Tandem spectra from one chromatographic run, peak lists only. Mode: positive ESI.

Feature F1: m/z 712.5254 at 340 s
BIG PEAKS: 571.4734. SMALL PEAKS: 285.2431.

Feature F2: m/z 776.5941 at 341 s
BIG PEAKS: 718.5400 776.5832. MID-SIZE PEAKS: 184.0730. SMALL PEAKS: 339.2903 340.2918.

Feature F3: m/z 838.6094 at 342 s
BIG PEAKS: 780.5551. MID-SIZE PEAKS: 838.6058. SMALL PEAKS: 184.0723.

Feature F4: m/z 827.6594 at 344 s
BIG PEAKS: 827.6577. MID-SIZE PEAKS: 184.0731 769.5598 809.5872. SMALL PEAKS: 185.0777 627.5186 703.5840 809.6547 810.5499.

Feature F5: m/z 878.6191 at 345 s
BIG PEAKS: 601.5208. MID-SIZE PEAKS: 861.5496. SMALL PEAKS: 313.2754.

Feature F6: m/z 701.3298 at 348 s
BIG PEAKS: 560.4789. MID-SIZE PEAKS: 184.0727 559.4815. SMALL PEAKS: 285.2417.

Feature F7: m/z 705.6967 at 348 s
BIG PEAKS: 184.0731 185.0762. MID-SIZE PEAKS: 186.0778. SMALL PEAKS: 124.9999 687.5729 703.3298.

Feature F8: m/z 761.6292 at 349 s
BIG PEAKS: 703.5746. MID-SIZE PEAKS: 184.0730. SMALL PEAKS: 576.5107.

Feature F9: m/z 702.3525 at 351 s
BIG PEAKS: 184.0730. MID-SIZE PEAKS: 561.4820. SMALL PEAKS: 547.4771 685.5402 685.5635 700.3074.

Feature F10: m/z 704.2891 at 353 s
BIG PEAKS: 184.0731. MID-SIZE PEAKS: 185.0761. SMALL PEAKS: 686.5660.

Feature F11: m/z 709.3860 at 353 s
BIG PEAKS: 184.0736. MID-SIZE PEAKS: 185.0768 186.0778. SMALL PEAKS: 187.0807 707.2892.

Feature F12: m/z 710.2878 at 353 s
BIG PEAKS: 184.0736 186.0778. MID-SIZE PEAKS: 185.0753. SMALL PEAKS: 187.0815 706.5372.

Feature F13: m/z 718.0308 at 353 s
BIG PEAKS: 184.0738 706.5377 707.5422. MID-SIZE PEAKS: 669.4491 718.0375. SMALL PEAKS: 545.4529 546.4588 670.4515 699.5691.

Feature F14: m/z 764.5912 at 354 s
BIG PEAKS: 706.5415. MID-SIZE PEAKS: 184.0735 623.5043. SMALL PEAKS: 579.5268.

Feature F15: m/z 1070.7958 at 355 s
BIG PEAKS: 706.5440 728.5250 729.5242 1070.7988. MID-SIZE PEAKS: 707.5413. SMALL PEAKS: 184.0764 545.4443 669.4637.

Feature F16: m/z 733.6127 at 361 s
BIG PEAKS: 184.0733. MID-SIZE PEAKS: 185.0757 731.2209. SMALL PEAKS: 86.0979 125.0004 184.9632.

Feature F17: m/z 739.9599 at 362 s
BIG PEAKS: 598.4851 599.5045. MID-SIZE PEAKS: 733.5631. SMALL PEAKS: 313.2734 556.4994 597.4827 598.5385 599.5455 680.4905 732.5679.

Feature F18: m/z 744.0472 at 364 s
BIG PEAKS: 184.0733 732.5528 733.5635. MID-SIZE PEAKS: 695.4657 744.0505. SMALL PEAKS: 146.9819 571.4711 572.4843 696.4670.

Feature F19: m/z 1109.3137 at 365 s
BIG PEAKS: 732.5568 754.5381. MID-SIZE PEAKS: 727.5692 1109.3259. SMALL PEAKS: 184.0742 571.4684 695.4683 705.5831 720.5495 755.5431.

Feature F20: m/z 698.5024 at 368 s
BIG PEAKS: 681.4681. MID-SIZE PEAKS: 698.4986. SMALL PEAKS: 119.0858.

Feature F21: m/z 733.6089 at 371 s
BIG PEAKS: 184.0734. MID-SIZE PEAKS: 185.0764. SMALL PEAKS: 124.9998 731.2216.

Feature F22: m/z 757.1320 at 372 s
BIG PEAKS: 184.0728. MID-SIZE PEAKS: 733.5635 754.5419 755.5400. SMALL PEAKS: 185.0784 732.5658.

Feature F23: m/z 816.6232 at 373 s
BIG PEAKS: 758.5719. MID-SIZE PEAKS: 816.6205. SMALL PEAKS: 184.0735 675.5349.

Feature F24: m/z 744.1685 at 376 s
BIG PEAKS: 184.0726 602.5237 603.5273. MID-SIZE PEAKS: 575.4880 575.5157 601.5109. SMALL PEAKS: 600.5170 601.4904 601.5402 603.4958.

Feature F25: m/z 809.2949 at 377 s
BIG PEAKS: 184.0733. MID-SIZE PEAKS: 185.0760. SMALL PEAKS: 125.0001 807.0074.

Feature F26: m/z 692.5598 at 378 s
BIG PEAKS: 551.4971 692.5546. MID-SIZE PEAKS: 184.0728. SMALL PEAKS: 549.4912 550.4924 577.5137.

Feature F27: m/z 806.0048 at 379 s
BIG PEAKS: 184.0746 747.5801. MID-SIZE PEAKS: 623.4990 649.5204 650.5297 747.4922. SMALL PEAKS: 746.5843 784.5989 785.5679 785.6136.

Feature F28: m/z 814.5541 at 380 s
BIG PEAKS: 629.5505 814.5498. MID-SIZE PEAKS: 673.5188.

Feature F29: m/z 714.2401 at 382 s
BIG PEAKS: 573.4892. MID-SIZE PEAKS: 534.5237 696.5756. SMALL PEAKS: 278.2851 313.2761.

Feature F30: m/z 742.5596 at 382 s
BIG PEAKS: 601.5121. MID-SIZE PEAKS: 600.5092. SMALL PEAKS: 313.2752 314.2785 599.5061.

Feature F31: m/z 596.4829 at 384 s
BIG PEAKS: 207.1010 225.1110 309.1696 561.4548. MID-SIZE PEAKS: 221.1184 291.1622 421.3203 477.3838 579.4475 579.4749.

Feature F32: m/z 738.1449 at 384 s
BIG PEAKS: 597.4924. MID-SIZE PEAKS: 184.0704 575.4979 695.4555. SMALL PEAKS: 164.0101 185.0738 186.0749.

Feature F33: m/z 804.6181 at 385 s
BIG PEAKS: 804.6130. MID-SIZE PEAKS: 184.0723 746.5701. SMALL PEAKS: 649.5185 663.5457 761.4283 761.4602.

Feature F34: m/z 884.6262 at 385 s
BIG PEAKS: 884.6182. SMALL PEAKS: 184.0730 260.1051 605.5458 606.5565 607.5586 784.5868 784.6125 867.5806 867.6203.

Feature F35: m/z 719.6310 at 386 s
BIG PEAKS: 184.0737 578.5149. SMALL PEAKS: 185.0751 576.5075 577.5158.

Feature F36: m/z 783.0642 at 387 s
BIG PEAKS: 184.0735. MID-SIZE PEAKS: 625.5233. SMALL PEAKS: 185.0781 339.2916.

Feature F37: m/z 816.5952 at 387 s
BIG PEAKS: 816.5848. MID-SIZE PEAKS: 675.5374. SMALL PEAKS: 184.0743 630.5539 631.5589 758.5757 784.5801.

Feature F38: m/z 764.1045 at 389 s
BIG PEAKS: 623.5025. MID-SIZE PEAKS: 579.5361. SMALL PEAKS: 734.5717.

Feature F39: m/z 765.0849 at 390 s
BIG PEAKS: 624.5071 625.5212. MID-SIZE PEAKS: 579.5320 580.5351 623.5120. SMALL PEAKS: 339.2897 722.4846 734.5610 734.5963 735.5731.

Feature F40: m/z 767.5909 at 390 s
BIG PEAKS: 626.5225. MID-SIZE PEAKS: 625.5203. SMALL PEAKS: 339.2903 340.2938.

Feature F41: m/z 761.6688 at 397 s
BIG PEAKS: 184.0724. MID-SIZE PEAKS: 185.0746 759.1623. SMALL PEAKS: 86.0972 124.9997 184.8569 184.9624 497.3431.

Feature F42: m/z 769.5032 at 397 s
BIG PEAKS: 760.5880 761.5911. MID-SIZE PEAKS: 184.0732 628.5384. SMALL PEAKS: 627.5347.

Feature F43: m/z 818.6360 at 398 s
BIG PEAKS: 760.5865. MID-SIZE PEAKS: 818.6331. SMALL PEAKS: 184.0727 677.5472.

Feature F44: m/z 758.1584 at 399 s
BIG PEAKS: 184.0733. SMALL PEAKS: 185.0764.

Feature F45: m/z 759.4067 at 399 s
BIG PEAKS: 184.0739. SMALL PEAKS: 185.0755.

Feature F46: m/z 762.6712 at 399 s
BIG PEAKS: 184.0729 185.0757. MID-SIZE PEAKS: 186.0774. SMALL PEAKS: 125.0001 760.1616.

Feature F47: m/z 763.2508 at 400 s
BIG PEAKS: 184.0734. MID-SIZE PEAKS: 185.0764 186.0779.

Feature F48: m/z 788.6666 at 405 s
BIG PEAKS: 184.0723 185.0750. MID-SIZE PEAKS: 186.0770 786.0960. SMALL PEAKS: 124.9991.

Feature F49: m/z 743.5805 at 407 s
BIG PEAKS: 602.5244. SMALL PEAKS: 313.2754 314.2785 601.5218.

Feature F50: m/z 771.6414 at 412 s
BIG PEAKS: 630.5451. MID-SIZE PEAKS: 184.0736 628.5406 629.5419. SMALL PEAKS: 340.2946 341.2951.

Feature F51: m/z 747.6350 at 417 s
BIG PEAKS: 606.5454. MID-SIZE PEAKS: 184.0732 604.5400 605.5426.

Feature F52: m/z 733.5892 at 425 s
BIG PEAKS: 592.5399. SMALL PEAKS: 184.0728 591.5359.

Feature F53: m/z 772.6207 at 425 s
BIG PEAKS: 631.5585. MID-SIZE PEAKS: 630.5547. SMALL PEAKS: 184.0733 629.5513.

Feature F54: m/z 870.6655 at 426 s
BIG PEAKS: 812.6171. MID-SIZE PEAKS: 870.6705. SMALL PEAKS: 184.0725 729.5810.

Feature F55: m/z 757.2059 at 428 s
BIG PEAKS: 616.5384. MID-SIZE PEAKS: 615.5361. SMALL PEAKS: 341.3038 342.3104.

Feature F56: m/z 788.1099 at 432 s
BIG PEAKS: 184.0726. MID-SIZE PEAKS: 786.1038. SMALL PEAKS: 124.9996 524.3719.

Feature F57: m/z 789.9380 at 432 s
BIG PEAKS: 184.0728. MID-SIZE PEAKS: 185.0753. SMALL PEAKS: 86.0975 124.9999 184.9625 787.1049.

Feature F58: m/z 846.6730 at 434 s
BIG PEAKS: 788.6193. MID-SIZE PEAKS: 705.5821. SMALL PEAKS: 184.0727.

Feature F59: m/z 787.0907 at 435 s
BIG PEAKS: 184.0731. SMALL PEAKS: 185.0763.

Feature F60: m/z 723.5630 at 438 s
BIG PEAKS: 582.5461 723.5632. MID-SIZE PEAKS: 580.5413 581.5449.

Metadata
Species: Homo sapiens
Sample: genotype: PNPLA3 wild type overexpression; strain: HuH-7_Lok; treatment: BSA-oleate; medium: delipidated serum DMEM; dose: 200 µM oleate for 24 h; material: HuH-7_Lok liver cell line cells
Dataset: Metabolomics Workbench ST000679 - GNPS - Functional genomics study on Non Alcoholic fatty liver disease (NAFLD) - part II
MassIVE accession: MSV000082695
